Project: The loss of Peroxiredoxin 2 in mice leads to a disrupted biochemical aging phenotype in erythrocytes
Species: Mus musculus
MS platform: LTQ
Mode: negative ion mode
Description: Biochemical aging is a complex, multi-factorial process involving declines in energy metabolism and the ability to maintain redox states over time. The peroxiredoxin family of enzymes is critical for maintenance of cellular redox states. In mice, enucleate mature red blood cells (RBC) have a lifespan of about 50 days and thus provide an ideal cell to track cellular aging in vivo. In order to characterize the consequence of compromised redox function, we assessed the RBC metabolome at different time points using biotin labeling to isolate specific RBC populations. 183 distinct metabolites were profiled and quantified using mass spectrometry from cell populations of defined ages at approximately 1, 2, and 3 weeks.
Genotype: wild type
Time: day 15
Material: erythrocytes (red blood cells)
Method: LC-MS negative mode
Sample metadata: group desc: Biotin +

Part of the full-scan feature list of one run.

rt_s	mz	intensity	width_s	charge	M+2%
366	128.2	6.6e3	5	-	-
366	787.9	6.6e3	3	1	-
366	802.4	6.0e3	8	-	-
366	399.3	5.3e3	9	-	-
366	680.7	5.2e3	3	-	-
366	828.6	4.7e3	6	-	-
366	929.1	4.4e3	4	-	-
366	389.2	3.9e3	4	-	-
366	708.0	2.9e3	2	-	-
366	246.3	2.8e3	5	-	-
366	838.5	2.6e3	4	-	-
366	495.6	2.4e3	4	-	-
366	769.8	2.1e3	3	-	-
366	798.4	1.6e3	4	-	-
367	264.3	8.1e3	8	-	-
367	144.3	7.6e3	17	-	-
367	327.3	6.7e3	7	-	-
367	329.6	6.2e3	4	-	-
367	370.9	6.0e3	5	-	-
367	864.1	5.9e3	3	1	-
367	866.2	5.6e3	7	-	-
367	881.1	5.2e3	3	-	-
367	809.5	5.2e3	5	-	-
367	869.2	4.6e3	10	-	-
367	437.3	4.4e3	3	-	-
367	170.2	4.2e3	28	-	-
367	583.7	4.0e3	3	-	-
367	590.3	3.4e3	3	-	-
367	711.0	3.4e3	10	-	-
367	427.5	2.6e3	6	-	-
367	750.6	2.3e3	2	-	-
367	381.4	1.2e4	6	1	-
367	836.4	1.0e4	9	-	-
367	636.9	8.9e3	10	-	-
367	634.2	8.6e3	7	-	-
367	889.6	7.0e3	4	-	-
367	276.4	5.7e3	8	-	-
367	618.7	3.8e3	6	-	-
367	395.3	3.6e3	2	-	-
367	386.8	3.5e3	7	-	-
367	391.6	3.2e3	3	-	-
367	365.3	3.0e3	6	-	-
367	842.0	2.7e3	2	-	-
367	669.0	2.6e3	6	-	-
368	692.8	6.2e3	3	-	-
368	902.7	5.9e3	7	-	-
368	385.1	4.2e3	6	-	-
368	265.3	4.1e3	15	-	-
368	226.3	4.0e3	4	-	-
368	217.1	3.7e3	10	-	-
368	413.1	3.3e3	3	-	-
368	669.8	3.1e3	3	-	-
368	695.8	2.8e3	3	-	-
368	263.2	2.7e3	4	-	-
368	454.4	1.7e3	3	-	-
368	901.5	5.9e3	3	-	-
368	389.6	4.8e3	3	-	-
368	715.5	4.1e3	4	-	-
368	412.5	3.7e3	8	-	-
368	714.2	3.5e3	3	-	-
368	266.3	3.1e3	4	-	-
368	455.4	2.9e3	4	-	-
368	602.5	2.0e3	4	-	-
368	676.9	2.0e3	2	-	-
368	421.5	6.8e3	2	-	-
368	884.1	6.2e3	13	-	-
368	821.1	5.4e3	10	-	-
368	377.3	3.7e3	7	-	-
368	356.1	3.5e3	4	-	-
368	535.0	3.2e3	3	-	-
368	432.4	2.7e3	5	-	-
368	598.1	2.4e3	3	-	-
369	407.3	7.7e3	5	-	-
369	731.6	7.6e3	20	-	-
369	242.5	7.4e3	9	-	-
369	373.9	7.0e3	2	-	-
369	749.5	6.7e3	2	-	-
369	637.6	6.5e3	6	-	-
369	694.3	4.4e3	3	-	-
369	354.8	4.2e3	4	-	-
369	611.7	3.4e3	5	-	-
369	596.9	3.4e3	3	-	-
369	739.5	3.2e3	5	-	-
369	904.9	3.0e3	3	-	-
369	490.7	2.8e3	3	-	-
369	697.3	2.7e3	8	-	-
369	414.3	2.0e3	4	-	-
369	763.5	9.6e3	8	-	-
369	298.4	8.3e3	3	-	-
369	375.0	7.0e3	3	1	-
369	493.4	4.7e3	3	-	-
369	721.5	4.3e3	3	-	-
369	682.7	2.4e3	5	-	-
370	667.7	1.2e4	2	1	-
370	902.1	8.8e3	3	-	-
370	881.7	6.3e3	6	-	-
370	339.3	5.9e3	7	-	-
370	393.2	5.0e3	4	-	-
370	777.6	4.3e3	3	-	-
370	627.4	4.2e3	6	-	-
